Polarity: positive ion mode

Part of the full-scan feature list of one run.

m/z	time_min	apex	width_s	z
695.431	10.18	1.1e1	4	-
366.657	10.18	3.0e0	4	-
730.285	10.20	3.2e1	5	-
659.379	10.20	2.8e1	6	-
102.030	10.21	6.1e0	4	-
100.013	10.21	6.1e0	6	-
145.955	10.22	1.4e1	5	-
367.650	10.22	9.1e0	3	-
102.131	10.22	5.1e0	4	-
101.515	10.22	4.1e0	6	-
187.963	10.22	4.1e0	5	-
390.333	10.23	2.2e1	4	-
101.078	10.23	6.1e0	3	-
102.090	10.23	3.0e0	4	-
103.959	10.23	3.0e0	7	-
149.961	10.24	8.1e0	3	-
262.879	10.24	6.1e0	3	-
100.958	10.24	3.0e0	5	-
115.071	10.24	2.0e0	4	-
182.970	10.26	1.3e1	6	-
575.240	10.26	3.0e0	4	-
154.994	10.27	1.9e1	3	-
102.507	10.27	2.0e0	4	-
139.992	10.27	2.9e1	4	-
111.520	10.27	2.4e1	10	-
112.524	10.27	1.7e1	9	-
124.952	10.28	4.1e0	7	-
129.958	10.28	3.0e0	4	-
169.985	10.29	1.4e1	5	-
199.987	10.29	4.4e0	5	-
111.117	10.29	4.1e0	8	-
476.285	10.30	3.6e1	6	-
101.504	10.30	3.5e0	3	-
109.022	10.30	3.0e0	5	-
381.271	10.31	2.2e1	9	-
497.313	10.31	1.9e1	6	-
404.343	10.31	1.1e1	3	-
346.303	10.32	2.1e1	4	-
143.963	10.32	1.6e1	4	-
376.309	10.32	8.1e0	4	-
